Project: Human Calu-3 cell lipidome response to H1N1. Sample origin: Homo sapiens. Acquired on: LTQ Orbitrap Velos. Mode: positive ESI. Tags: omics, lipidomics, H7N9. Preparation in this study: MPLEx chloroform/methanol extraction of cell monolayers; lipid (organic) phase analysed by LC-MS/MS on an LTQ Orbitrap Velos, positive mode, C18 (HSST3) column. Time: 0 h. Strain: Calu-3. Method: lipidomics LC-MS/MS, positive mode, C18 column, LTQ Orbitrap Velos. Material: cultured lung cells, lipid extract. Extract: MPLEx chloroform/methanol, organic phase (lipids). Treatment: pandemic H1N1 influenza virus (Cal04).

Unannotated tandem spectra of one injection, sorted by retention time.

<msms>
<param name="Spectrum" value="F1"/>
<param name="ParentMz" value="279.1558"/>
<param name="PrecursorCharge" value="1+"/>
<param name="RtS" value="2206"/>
<masses>69.065 95.067 113.103 121.014 123.092 148.995 151.169 166.962 177.108 195.243 199.168 203.137 205.029 208.122 219.061 221.167 223.178 233.057 238.024 243.246 244.030 251.238 261.268</masses>
<heights>0.012 0.020 0.016 0.023 0.064 0.175 0.037 0.044 0.032 0.028 0.024 0.020 1.000 0.011 0.068 0.060 0.052 0.146 0.018 0.041 0.026 0.024 0.299</heights>
</msms>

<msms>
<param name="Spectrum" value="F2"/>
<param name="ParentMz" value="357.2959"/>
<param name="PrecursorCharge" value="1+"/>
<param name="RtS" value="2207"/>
<masses>115.037 121.987 128.952 163.185 171.096 180.894 227.922 236.244 237.917 260.113 267.964 268.971 285.004 287.002 296.290 298.843 316.854 317.855 326.849 357.291</masses>
<heights>0.182 0.010 0.028 0.011 0.010 0.011 0.129 0.010 0.048 0.011 0.362 0.013 0.016 0.036 0.020 0.035 1.000 0.042 0.278 0.052</heights>
</msms>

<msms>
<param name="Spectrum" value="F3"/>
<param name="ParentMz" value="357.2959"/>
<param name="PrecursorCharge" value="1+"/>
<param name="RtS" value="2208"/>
<masses>108.008 114.979 133.055 135.056 162.007 175.094 201.199 202.794 208.205 209.168 213.205 227.182 242.943 245.122 257.081 268.149 272.236 283.339 296.369 297.178 298.204 312.980 315.372 321.320 329.329 339.169 340.205 348.768</masses>
<heights>0.034 0.382 0.121 0.013 0.017 0.023 0.013 0.013 0.017 0.016 0.013 0.178 0.024 1.000 0.017 0.025 0.026 0.052 0.042 0.060 0.027 0.052 0.060 0.014 0.016 0.388 0.092 0.074</heights>
</msms>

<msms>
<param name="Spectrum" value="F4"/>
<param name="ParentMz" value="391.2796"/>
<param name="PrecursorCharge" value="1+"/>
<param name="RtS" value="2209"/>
<masses>71.096 113.075 148.977 166.995 251.144 261.094 278.007 279.115 373.261</masses>
<heights>0.076 0.308 0.891 0.191 0.013 0.232 0.023 1.000 0.043</heights>
</msms>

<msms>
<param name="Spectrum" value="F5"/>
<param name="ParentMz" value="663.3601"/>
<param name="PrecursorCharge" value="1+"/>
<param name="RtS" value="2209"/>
<masses>129.141 150.848 170.137 184.071 185.075 232.012 308.758 337.192 399.141 439.190 461.821 482.346 495.258 506.740 527.295 551.320 605.306 614.856</masses>
<heights>0.018 0.017 0.017 0.224 0.028 0.018 0.015 0.019 0.056 0.030 0.020 0.020 0.226 0.018 0.048 0.139 1.000 0.021</heights>
</msms>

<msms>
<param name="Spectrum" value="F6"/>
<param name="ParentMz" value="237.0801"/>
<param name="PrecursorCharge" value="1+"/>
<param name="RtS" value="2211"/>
<masses>116.967 134.977 152.987 195.033 227.922 237.080</masses>
<heights>0.792 0.106 0.026 1.000 0.013 0.067</heights>
</msms>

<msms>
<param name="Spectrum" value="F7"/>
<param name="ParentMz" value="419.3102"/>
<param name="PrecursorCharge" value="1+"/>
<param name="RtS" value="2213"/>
<masses>115.867 117.068 149.021 157.005 164.919 178.024 181.101 196.928 248.762 380.288 387.281 401.248</masses>
<heights>0.053 0.132 1.000 0.051 0.089 0.066 0.050 0.059 0.051 0.064 0.078 0.054</heights>
</msms>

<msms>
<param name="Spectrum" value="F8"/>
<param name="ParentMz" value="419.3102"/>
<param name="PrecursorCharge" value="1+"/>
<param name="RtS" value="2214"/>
<masses>126.994 149.024 167.139 265.304 268.008 269.280 275.128 289.287 293.085 297.073 314.025 331.388 334.956 340.360 343.313 345.185 351.019 359.124 361.178 375.217 376.044 376.708 383.275 384.302 391.475 401.267 402.207 410.966</masses>
<heights>0.588 0.134 0.061 0.106 0.022 0.020 1.000 0.031 0.612 0.063 0.020 0.034 0.022 0.030 0.021 0.019 0.025 0.041 0.076 0.020 0.023 0.021 0.031 0.040 0.024 0.269 0.098 0.042</heights>
</msms>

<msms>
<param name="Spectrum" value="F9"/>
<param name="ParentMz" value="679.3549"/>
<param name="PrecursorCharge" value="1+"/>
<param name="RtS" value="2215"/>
<masses>184.066 323.224 335.112 364.300 379.198 409.297 419.076 442.384 451.370 500.415 507.185 594.064 605.468 616.824 618.501 619.476 621.369 635.392 636.234 641.120 643.723 644.573 648.695 649.471 660.887 661.572 662.552 670.398</masses>
<heights>0.134 0.076 0.072 0.066 0.076 0.065 0.107 0.065 0.093 0.063 0.065 0.204 0.103 0.104 0.134 0.292 0.614 0.116 0.107 0.068 0.131 0.062 0.061 0.065 0.300 0.870 1.000 0.080</heights>
</msms>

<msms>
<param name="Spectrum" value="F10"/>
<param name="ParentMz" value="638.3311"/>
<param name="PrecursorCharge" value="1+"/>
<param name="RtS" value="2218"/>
<masses>91.027 97.928 133.084 160.012 211.907 230.180 278.257 283.258 303.303 310.337 311.291 337.020 360.278 393.079 394.083 457.121 465.226 466.712 469.115 470.113 503.099 517.875 525.171 526.175 547.232 581.231 582.237 621.298</masses>
<heights>0.018 0.016 0.028 0.017 0.016 0.015 0.018 0.030 0.018 0.016 0.031 0.041 0.016 0.132 0.107 0.020 0.018 0.019 0.025 0.036 0.023 0.017 0.108 0.324 0.018 0.130 1.000 0.126</heights>
</msms>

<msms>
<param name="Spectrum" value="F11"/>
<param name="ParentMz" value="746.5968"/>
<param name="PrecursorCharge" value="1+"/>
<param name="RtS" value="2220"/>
<masses>183.950 185.100 389.140 399.322 463.244 465.542 473.296 503.302 547.460 552.581 561.540 564.132 605.548 606.246 631.681 648.817 659.731 661.269 662.130 685.227 686.464 687.546 688.635 701.739 703.474 710.410 728.443 729.625</masses>
<heights>1.000 0.014 0.013 0.016 0.033 0.026 0.015 0.013 0.050 0.017 0.062 0.016 0.178 0.015 0.026 0.024 0.014 0.051 0.016 0.019 0.023 0.015 0.028 0.034 0.019 0.015 0.068 0.093</heights>
</msms>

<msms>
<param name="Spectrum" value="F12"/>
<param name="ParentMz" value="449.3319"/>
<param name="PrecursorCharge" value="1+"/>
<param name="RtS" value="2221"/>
<masses>201.070 219.095 243.006 251.238 271.222 277.077 279.211 308.377 309.228 328.372 342.938 363.743 371.317 388.730 389.372 391.165 392.266 393.173 397.435 398.974 403.251 421.665 430.817 431.432 432.365 433.191 440.362 443.474</masses>
<heights>0.071 0.051 0.164 0.056 0.057 0.106 0.067 0.055 0.055 0.046 0.054 0.078 0.125 0.075 0.597 0.322 0.061 0.312 0.047 0.054 0.048 0.048 0.353 1.000 0.095 0.165 0.126 0.067</heights>
</msms>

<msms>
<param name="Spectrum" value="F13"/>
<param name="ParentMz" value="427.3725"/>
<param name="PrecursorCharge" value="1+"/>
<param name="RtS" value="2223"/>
<masses>94.000 95.085 101.058 109.100 111.043 123.115 129.053 147.064 163.846 264.130 269.208 324.320 409.320</masses>
<heights>0.020 0.025 0.528 0.030 1.000 0.028 0.641 0.050 0.023 0.022 0.041 0.025 0.029</heights>
</msms>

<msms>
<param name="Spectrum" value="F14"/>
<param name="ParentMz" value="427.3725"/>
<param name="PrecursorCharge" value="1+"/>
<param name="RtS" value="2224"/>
<masses>110.953 129.032 141.148 251.241 269.161 270.041 287.185 315.256 342.340 343.178 367.097 384.361 409.249 410.354 419.277</masses>
<heights>0.025 0.137 0.015 0.018 1.000 0.011 0.275 0.012 0.011 0.014 0.015 0.011 0.079 0.032 0.012</heights>
</msms>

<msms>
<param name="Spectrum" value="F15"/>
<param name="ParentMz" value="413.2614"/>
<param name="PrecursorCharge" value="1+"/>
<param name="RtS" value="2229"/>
<masses>110.984 129.000 189.028 223.239 227.158 239.163 255.195 269.189 273.068 281.146 287.168 301.136 303.362 309.197 311.312 313.098 325.182 329.062 339.238 341.744 355.196 357.437 371.197 377.149 385.206 395.267 396.323 404.307</masses>
<heights>0.073 0.189 0.067 0.062 0.054 0.088 0.892 0.808 0.154 0.065 0.068 0.887 0.049 0.044 0.092 0.197 0.061 0.057 0.122 0.061 0.226 0.095 0.060 0.173 0.058 1.000 0.434 0.092</heights>
</msms>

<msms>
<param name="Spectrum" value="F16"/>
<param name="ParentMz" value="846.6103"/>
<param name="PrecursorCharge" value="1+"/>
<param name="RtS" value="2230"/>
<masses>430.211 484.221 509.429 536.279 562.629 564.290 571.044 605.408 612.376 628.440 639.712 659.597 661.603 712.622 718.491 759.570 760.222 761.236 762.198 766.389 786.642 787.686 790.790 804.318 811.792 818.609 828.727 829.574</masses>
<heights>0.020 0.031 0.061 0.028 0.051 0.039 0.031 0.040 0.019 0.019 0.094 0.028 1.000 0.028 0.020 0.096 0.022 0.037 0.024 0.018 0.019 0.184 0.036 0.023 0.033 0.025 0.030 0.053</heights>
</msms>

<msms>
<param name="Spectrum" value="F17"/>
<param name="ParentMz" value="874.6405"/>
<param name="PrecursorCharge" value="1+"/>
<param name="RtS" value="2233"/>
<masses>295.071 357.238 418.284 590.184 592.423 605.543 633.739 636.458 681.472 688.783 689.658 729.619 733.637 754.796 776.696 780.648 787.549 788.823 789.741 796.743 812.775 814.476 815.767 816.691 838.501 842.457 856.138 857.075</masses>
<heights>0.024 0.027 0.032 0.098 0.034 0.031 0.037 0.024 0.030 0.098 1.000 0.050 0.024 0.076 0.088 0.023 0.259 0.076 0.148 0.042 0.037 0.045 0.081 0.078 0.045 0.024 0.061 0.088</heights>
</msms>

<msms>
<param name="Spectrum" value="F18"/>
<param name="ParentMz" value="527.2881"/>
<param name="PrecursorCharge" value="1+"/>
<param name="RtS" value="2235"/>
<masses>91.020 105.035 109.030 123.046 131.050 133.030 143.050 145.066 157.102 159.018 161.061 175.076 175.113 177.010 207.021 215.081 227.145 259.087 289.098 307.106 321.123 335.118 339.149 353.126 357.161 395.211 471.114 527.281</masses>
<heights>0.101 0.271 0.132 0.473 0.086 0.063 0.371 0.245 0.098 0.087 0.917 0.229 0.398 0.098 0.074 0.071 0.059 0.435 1.000 0.065 0.294 0.087 0.137 0.060 0.089 0.798 0.053 0.100</heights>
</msms>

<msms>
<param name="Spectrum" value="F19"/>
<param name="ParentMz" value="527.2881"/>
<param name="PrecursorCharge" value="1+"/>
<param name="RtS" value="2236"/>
<masses>143.074 151.078 175.173 177.084 207.115 259.078 289.103 321.114 328.373 357.237 395.211 413.233 439.222 441.822 453.341 465.500 466.467 467.257 469.327 471.432 491.169 492.499 495.329 496.109 509.490 510.411 518.286 518.912</masses>
<heights>0.038 0.012 0.028 0.022 0.026 0.076 0.894 1.000 0.017 0.082 0.310 0.105 0.121 0.024 0.029 0.021 0.024 0.031 0.049 0.013 0.012 0.018 0.204 0.015 0.117 0.099 0.069 0.043</heights>
</msms>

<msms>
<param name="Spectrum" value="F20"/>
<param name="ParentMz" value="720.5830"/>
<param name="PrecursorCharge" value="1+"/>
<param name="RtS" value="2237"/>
<masses>183.996 185.032 484.434 503.531 525.110 533.419 535.490 562.098 601.224 603.694 605.660 635.396 636.293 644.295 647.250 657.457 659.993 660.845 662.398 664.500 676.249 677.195 678.084 681.771 684.295 702.485 703.507 711.408</masses>
<heights>1.000 0.031 0.020 0.017 0.023 0.022 0.038 0.031 0.020 0.018 0.257 0.056 0.055 0.018 0.030 0.033 0.021 0.047 0.033 0.042 0.029 0.036 0.044 0.017 0.031 0.178 0.141 0.043</heights>
</msms>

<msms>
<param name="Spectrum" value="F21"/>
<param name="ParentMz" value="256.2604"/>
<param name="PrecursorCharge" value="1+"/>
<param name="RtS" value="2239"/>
<masses>72.072 101.016 111.950 126.063 138.151 143.154 157.087 166.186 168.100 171.171 171.863 176.988 178.172 182.109 187.056 195.143 196.099 197.143 198.171 200.916 203.216 213.266 214.171 220.171 228.191 238.185 239.018 240.024</masses>
<heights>0.020 0.028 0.044 0.015 0.026 0.026 0.097 0.060 0.059 0.087 0.029 0.028 0.044 0.037 0.134 0.016 0.109 0.129 0.074 0.015 0.054 0.056 0.044 0.246 0.060 1.000 0.793 0.030</heights>
</msms>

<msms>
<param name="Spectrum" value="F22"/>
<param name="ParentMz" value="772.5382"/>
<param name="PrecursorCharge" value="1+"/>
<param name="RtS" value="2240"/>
<masses>183.957 434.262 479.107 482.519 504.517 519.099 532.541 563.694 582.182 589.697 591.932 598.809 613.511 622.961 631.910 674.615 681.098 688.475 711.612 712.618 713.766 716.127 728.211 729.626 745.288 754.661 755.490 756.459</masses>
<heights>1.000 0.055 0.063 0.059 0.081 0.035 0.046 0.035 0.033 0.034 0.052 0.041 0.037 0.063 0.125 0.082 0.065 0.054 0.065 0.070 0.133 0.086 0.052 0.043 0.030 0.357 0.052 0.044</heights>
</msms>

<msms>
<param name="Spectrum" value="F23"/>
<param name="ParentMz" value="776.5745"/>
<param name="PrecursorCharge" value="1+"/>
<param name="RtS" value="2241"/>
<masses>184.136 352.420 436.515 482.653 495.461 509.597 538.626 544.557 565.368 591.570 593.611 607.299 613.739 622.609 661.280 680.583 687.589 691.237 713.478 714.805 717.587 733.717 741.296 742.167 758.615 759.545 764.455 766.247</masses>
<heights>0.596 0.041 0.045 0.039 0.044 0.034 0.037 0.134 0.052 1.000 0.061 0.048 0.062 0.043 0.045 0.082 0.037 0.033 0.076 0.111 0.124 0.295 0.040 0.047 0.494 0.399 0.081 0.033</heights>
</msms>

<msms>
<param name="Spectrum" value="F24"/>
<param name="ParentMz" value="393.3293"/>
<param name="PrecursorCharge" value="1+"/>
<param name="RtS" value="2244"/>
<masses>113.051 114.120 148.990 149.988 151.050 154.984 167.001 168.059 169.056 179.006 211.112 262.193 263.203 279.166 280.166 281.169 287.113 307.987 316.339 333.057 335.185 337.122 340.779 349.911 351.297 365.294 375.245 376.136</masses>
<heights>0.091 0.254 0.596 0.633 0.254 0.176 0.163 0.076 0.157 0.073 0.119 0.163 0.149 0.083 0.535 0.748 0.095 0.169 0.077 0.203 0.260 0.101 0.086 0.117 0.076 0.087 1.000 0.375</heights>
</msms>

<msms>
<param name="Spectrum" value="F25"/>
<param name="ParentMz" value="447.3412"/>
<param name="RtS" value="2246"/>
<masses>99.065 141.154 149.138 193.202 220.992 264.984 279.098 287.275 288.894 293.144 307.225 315.960 328.266 343.096 349.064 353.270 362.029 363.154 365.241 375.309 387.138 389.146 391.267 403.135 412.389 429.240 431.104 445.220</masses>
<heights>0.200 0.576 0.116 0.056 0.072 0.051 0.058 0.115 0.825 0.070 0.532 0.061 0.063 0.068 0.054 0.096 0.121 0.126 0.067 0.104 0.208 0.131 0.068 0.096 0.173 0.641 1.000 0.071</heights>
</msms>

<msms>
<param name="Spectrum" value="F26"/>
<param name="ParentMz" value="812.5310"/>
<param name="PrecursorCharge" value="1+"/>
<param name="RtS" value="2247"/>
<masses>184.050 207.925 436.956 559.340 594.290 605.627 606.608 627.128 627.733 659.576 671.624 683.027 707.475 710.948 714.666 721.552 724.549 725.530 727.571 738.575 753.690 754.364 756.475 768.350 776.495 780.391 794.724 795.683</masses>
<heights>0.041 0.632 0.029 0.029 0.091 0.951 0.028 0.027 0.594 0.036 0.034 0.028 0.039 0.040 0.264 0.029 0.033 1.000 0.083 0.065 0.130 0.054 0.087 0.032 0.029 0.028 0.231 0.066</heights>
</msms>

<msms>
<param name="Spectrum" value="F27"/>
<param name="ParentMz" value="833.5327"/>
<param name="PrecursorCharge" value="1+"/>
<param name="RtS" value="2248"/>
<masses>124.998 184.071 185.074 186.072 219.171 279.797 303.786 383.297 417.240 448.954 464.207 508.973 745.461 746.468 793.184</masses>
<heights>0.051 1.000 0.155 0.037 0.173 0.041 0.031 0.038 0.038 0.043 0.043 0.038 0.042 0.181 0.038</heights>
</msms>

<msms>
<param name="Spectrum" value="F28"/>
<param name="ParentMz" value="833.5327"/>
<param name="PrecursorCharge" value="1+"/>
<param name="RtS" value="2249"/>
<masses>184.057 267.197 281.145 341.013 355.019 430.167 472.394 486.294 503.087 516.406 555.468 592.287 598.447 623.505 647.120 648.418 704.419 746.513 748.303 749.219 750.903 770.415 773.549 774.612 788.535 789.443 815.541 816.403</masses>
<heights>0.224 0.081 0.100 0.087 0.138 0.133 0.093 0.107 0.114 0.108 0.068 0.214 0.108 0.080 0.100 0.170 0.162 1.000 0.128 0.071 0.127 0.199 0.097 0.166 0.089 0.181 0.154 0.258</heights>
</msms>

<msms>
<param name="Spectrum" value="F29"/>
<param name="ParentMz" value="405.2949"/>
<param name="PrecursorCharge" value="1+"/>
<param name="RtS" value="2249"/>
<masses>109.063 119.084 123.115 128.951 141.089 146.949 149.021 156.854 157.065 164.919 187.041 201.165 229.922 261.943 302.937 348.290 355.318 360.340 365.893 373.238 387.254</masses>
<heights>0.198 0.066 0.056 0.064 0.166 0.047 1.000 0.044 0.059 0.095 0.139 0.137 0.146 0.055 0.094 0.045 0.058 0.043 0.179 0.171 0.230</heights>
</msms>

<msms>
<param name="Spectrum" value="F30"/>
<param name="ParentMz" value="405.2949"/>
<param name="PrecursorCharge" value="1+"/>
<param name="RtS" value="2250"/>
<masses>113.131 127.141 137.054 141.160 148.954 247.151 251.255 261.165 265.212 275.185 279.123 287.033 287.887 289.160 293.224 321.012 345.056 346.193 347.060 349.233 361.114 369.232 373.300 378.123 387.304 388.276 388.885 396.234</masses>
<heights>0.107 0.098 0.028 0.051 0.340 0.162 0.045 0.325 0.029 0.323 0.063 0.028 0.034 0.211 0.031 0.037 0.055 0.031 0.061 0.042 0.041 0.043 0.385 0.024 1.000 0.114 0.027 0.051</heights>
</msms>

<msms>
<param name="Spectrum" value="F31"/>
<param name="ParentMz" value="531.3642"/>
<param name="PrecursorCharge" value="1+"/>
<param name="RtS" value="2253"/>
<masses>284.254 330.265 363.215 365.277 367.286 399.190 413.362 419.458 427.944 431.856 444.524 446.247 447.036 449.104 467.357 469.388 471.071 472.026 473.321 474.064 487.964 495.453 496.439 500.947 509.854 513.881 515.000 529.301</masses>
<heights>0.131 0.058 0.059 0.061 0.111 0.111 0.119 0.074 0.101 0.066 0.088 0.195 0.214 0.088 0.126 0.071 0.298 0.071 0.201 0.124 0.225 0.281 0.332 0.059 0.089 1.000 0.123 0.058</heights>
</msms>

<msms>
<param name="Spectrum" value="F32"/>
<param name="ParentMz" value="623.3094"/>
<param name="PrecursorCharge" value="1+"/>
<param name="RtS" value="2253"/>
<masses>147.115 148.118 189.161 223.049 244.994 295.105 296.109 322.027 377.087 378.090 379.092 433.148 434.151 435.154 567.244 623.309</masses>
<heights>0.020 0.011 0.006 0.006 0.014 0.007 0.009 0.006 0.009 0.016 0.010 0.043 0.115 0.120 0.008 1.000</heights>
</msms>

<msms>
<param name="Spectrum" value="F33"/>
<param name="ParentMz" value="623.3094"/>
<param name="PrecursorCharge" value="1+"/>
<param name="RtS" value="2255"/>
<masses>216.093 241.198 242.143 243.210 271.199 272.184 273.143 279.079 280.197 281.115 297.116 336.228 337.218 352.229 377.148 378.068 379.155 433.144 434.189 435.180 454.204 455.248 509.350 510.195 511.195 566.294 567.242 623.314</masses>
<heights>0.013 0.011 0.019 0.011 0.020 0.044 0.017 0.011 0.020 0.011 0.012 0.036 0.026 0.010 0.012 0.028 0.011 0.042 0.105 0.150 0.012 0.017 0.012 0.072 0.148 0.109 0.366 1.000</heights>
</msms>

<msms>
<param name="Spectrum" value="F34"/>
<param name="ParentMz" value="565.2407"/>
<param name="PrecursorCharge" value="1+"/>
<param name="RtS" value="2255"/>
<masses>104.106 121.100 147.115 159.078 175.013 187.109 193.039 197.130 205.038 213.161 215.140 223.049 231.075 231.171 241.059 241.191 243.171 271.202 279.111 281.126 297.121 321.025 335.173 377.087 397.055 453.117 509.178 565.240</masses>
<heights>0.025 0.039 0.025 0.148 0.039 0.025 0.098 0.034 0.031 0.103 0.428 0.714 0.030 0.020 0.086 0.036 0.113 0.608 0.750 0.021 0.091 0.025 0.325 0.157 0.129 0.634 1.000 0.476</heights>
</msms>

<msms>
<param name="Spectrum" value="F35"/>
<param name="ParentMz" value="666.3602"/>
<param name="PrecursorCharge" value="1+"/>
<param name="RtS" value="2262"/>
<masses>159.079 193.039 213.161 215.140 223.049 243.171 271.202 279.111 297.121 335.173 377.087 397.054 433.149 453.117 509.178 565.240 621.302</masses>
<heights>0.014 0.012 0.015 0.040 0.068 0.015 0.083 0.126 0.010 0.103 0.015 0.011 0.102 0.129 0.462 0.096 1.000</heights>
</msms>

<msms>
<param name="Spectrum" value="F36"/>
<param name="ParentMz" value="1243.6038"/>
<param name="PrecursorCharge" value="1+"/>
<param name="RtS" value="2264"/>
<masses>272.103 335.008 336.264 390.279 433.095 441.260 453.348 509.286 510.127 566.537 621.325 622.345 623.375 624.347 835.253 1112.818 1184.759 1226.714</masses>
<heights>0.022 0.047 0.010 0.029 0.015 0.033 0.020 0.019 0.029 0.018 0.554 1.000 0.468 0.025 0.018 0.027 0.053 0.036</heights>
</msms>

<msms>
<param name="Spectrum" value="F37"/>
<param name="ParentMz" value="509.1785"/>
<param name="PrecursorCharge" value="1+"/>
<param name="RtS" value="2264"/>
<masses>141.068 143.084 147.019 159.078 175.013 187.028 205.039 211.049 215.140 223.049 224.052 239.044 241.059 267.111 279.111 297.121 397.055 453.117 509.179</masses>
<heights>0.044 0.055 0.027 0.046 0.055 0.011 0.049 0.022 0.012 1.000 0.014 0.014 0.174 0.017 0.126 0.088 0.121 0.171 0.050</heights>
</msms>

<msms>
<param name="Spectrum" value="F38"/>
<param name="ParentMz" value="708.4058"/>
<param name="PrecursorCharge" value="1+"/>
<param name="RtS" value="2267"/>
<masses>99.907 103.131 116.141 121.095 158.075 184.071 185.074 223.047 362.273 481.008 509.175 510.169 565.232 574.668 583.821 595.804 621.302 631.006 672.121 705.937 706.103</masses>
<heights>0.042 0.042 0.060 0.050 0.045 1.000 0.111 0.044 0.052 0.046 0.163 0.059 0.085 0.057 0.044 0.050 0.417 0.041 0.050 0.045 0.054</heights>
</msms>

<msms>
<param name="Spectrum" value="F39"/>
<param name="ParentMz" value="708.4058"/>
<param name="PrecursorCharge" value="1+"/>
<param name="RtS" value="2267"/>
<masses>436.431 506.550 519.471 521.343 552.767 584.576 607.856 618.988 620.597 621.362 623.104 647.591 690.161 690.959</masses>
<heights>0.634 0.478 0.841 0.204 0.163 0.244 0.251 0.119 0.245 1.000 0.399 0.248 0.365 0.835</heights>
</msms>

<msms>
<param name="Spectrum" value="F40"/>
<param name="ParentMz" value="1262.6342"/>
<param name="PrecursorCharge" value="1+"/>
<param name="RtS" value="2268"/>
<masses>952.267 1057.593 1095.167 1144.761 1176.531 1199.673 1234.671 1244.661</masses>
<heights>1.000 0.467 0.303 0.062 0.134 0.031 0.176 0.190</heights>
</msms>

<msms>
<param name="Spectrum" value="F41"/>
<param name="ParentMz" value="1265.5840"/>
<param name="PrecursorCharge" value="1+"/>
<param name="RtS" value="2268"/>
<masses>643.304 644.313 645.337</masses>
<heights>0.509 1.000 0.529</heights>
</msms>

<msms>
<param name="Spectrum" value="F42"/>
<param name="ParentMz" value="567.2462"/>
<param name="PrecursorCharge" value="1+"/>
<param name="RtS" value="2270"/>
<masses>129.172 159.079 160.082 215.139 216.144 217.146 223.048 224.052 225.054 268.055 271.201 272.205 273.209 279.110 280.113 281.116 337.178 346.191 377.088 378.089 379.091 454.122 455.122 494.364 509.158 510.180 511.183 567.246</masses>
<heights>0.024 0.027 0.051 0.068 0.079 0.028 0.112 0.088 0.051 0.021 0.061 0.082 0.067 0.060 0.088 0.065 0.029 0.022 0.055 0.128 0.137 0.076 0.147 0.024 0.065 0.085 0.340 1.000</heights>
</msms>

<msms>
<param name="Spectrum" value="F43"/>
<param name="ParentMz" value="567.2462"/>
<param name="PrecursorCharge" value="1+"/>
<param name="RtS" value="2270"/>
<masses>159.089 186.132 193.015 215.219 216.103 217.149 224.021 241.244 245.106 271.210 272.191 273.285 279.133 295.238 296.162 335.240 336.210 337.180 377.157 378.217 379.104 399.320 453.189 454.206 455.160 503.313 510.099 511.228</masses>
<heights>0.014 0.028 0.014 0.014 0.014 0.016 0.018 0.049 0.021 0.019 0.085 0.028 0.033 0.012 0.022 0.059 0.102 0.078 0.050 0.013 0.043 0.014 0.020 0.047 0.076 0.012 0.354 1.000</heights>
</msms>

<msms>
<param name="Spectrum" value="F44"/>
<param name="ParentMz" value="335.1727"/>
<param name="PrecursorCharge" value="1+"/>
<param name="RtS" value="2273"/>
<masses>159.105 193.103 199.214 205.019 213.240 215.250 218.991 223.000 231.072 240.091 243.198 249.048 255.302 265.154 271.152 277.076 279.081 279.957 281.159 283.211 305.260 307.166</masses>
<heights>0.030 0.040 0.039 0.057 0.041 0.057 0.012 0.241 0.041 0.010 0.629 0.043 0.025 0.014 0.421 0.151 1.000 0.013 0.106 0.074 0.025 0.020</heights>
</msms>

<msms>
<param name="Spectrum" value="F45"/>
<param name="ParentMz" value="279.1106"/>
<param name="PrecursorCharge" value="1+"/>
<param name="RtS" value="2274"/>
<masses>159.094 168.099 187.102 193.134 205.009 215.155 223.050 251.111</masses>
<heights>0.024 0.022 0.011 0.027 0.109 0.115 1.000 0.014</heights>
</msms>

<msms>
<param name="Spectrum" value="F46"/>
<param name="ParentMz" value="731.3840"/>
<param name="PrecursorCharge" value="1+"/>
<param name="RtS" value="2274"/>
<masses>111.054 111.091 148.071 163.072 184.071 185.074 205.090 267.863 268.259 281.714 285.971 311.954 351.982 390.084 397.041 507.149 507.342 617.826 643.283 665.483</masses>
<heights>0.101 0.155 0.029 0.035 1.000 0.096 0.034 0.033 0.040 0.040 0.033 0.031 0.045 0.044 0.048 0.036 0.033 0.034 0.267 0.035</heights>
</msms>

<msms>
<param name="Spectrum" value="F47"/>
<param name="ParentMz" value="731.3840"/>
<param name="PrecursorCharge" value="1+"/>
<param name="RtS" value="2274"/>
<masses>184.081 211.008 443.027 513.328 545.408 585.709 607.535 675.467 704.277 718.488 723.154</masses>
<heights>0.133 0.191 0.208 0.080 0.170 0.377 0.311 0.283 0.455 0.149 1.000</heights>
</msms>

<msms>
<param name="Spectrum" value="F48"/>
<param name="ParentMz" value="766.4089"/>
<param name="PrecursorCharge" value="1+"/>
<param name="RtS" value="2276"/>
<masses>94.967 104.903 128.105 133.085 146.115 175.144 183.996 184.071 246.814 369.151 447.344 453.086 469.557 525.729 566.230 643.174 668.456 681.250 683.218</masses>
<heights>0.017 0.015 1.000 0.031 0.598 0.019 0.019 0.690 0.018 0.016 0.020 0.034 0.020 0.020 0.021 0.019 0.031 0.017 0.026</heights>
</msms>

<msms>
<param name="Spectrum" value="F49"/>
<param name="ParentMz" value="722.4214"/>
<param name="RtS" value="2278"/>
<masses>100.111 101.114 102.065 102.090 102.126 106.865 118.937 133.084 142.006 161.135 184.071 185.074 186.075 194.010 247.200 377.876 429.398 454.098 509.164 532.565 556.262 621.297 622.300 623.309</masses>
<heights>0.807 0.201 0.018 0.532 0.299 0.014 0.012 0.016 0.012 0.013 1.000 0.180 0.033 0.012 0.016 0.013 0.012 0.013 0.021 0.013 0.011 0.039 0.014 0.049</heights>
</msms>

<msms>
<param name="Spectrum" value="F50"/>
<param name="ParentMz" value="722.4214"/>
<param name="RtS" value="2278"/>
<masses>203.247 328.092 358.265 435.178 440.316 471.134 481.046 495.205 504.158 571.308 637.391 660.468 662.357 701.143 704.627 706.388 712.983</masses>
<heights>0.264 0.385 0.181 0.246 0.357 0.623 0.619 0.399 0.341 0.427 0.456 0.637 0.492 1.000 0.620 0.616 0.474</heights>
</msms>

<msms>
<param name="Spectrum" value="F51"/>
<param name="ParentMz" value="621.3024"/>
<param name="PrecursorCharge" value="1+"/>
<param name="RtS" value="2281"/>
<masses>121.100 147.115 159.078 189.161 193.038 197.129 205.038 213.161 215.140 223.048 239.044 241.059 241.191 243.171 244.994 271.202 279.111 295.106 297.121 321.024 335.173 377.086 397.054 433.148 453.117 509.178 565.238 621.301</masses>
<heights>0.013 0.035 0.034 0.012 0.027 0.013 0.010 0.037 0.102 0.146 0.010 0.016 0.016 0.034 0.023 0.188 0.204 0.017 0.022 0.016 0.126 0.036 0.027 0.266 0.166 0.375 0.045 1.000</heights>
</msms>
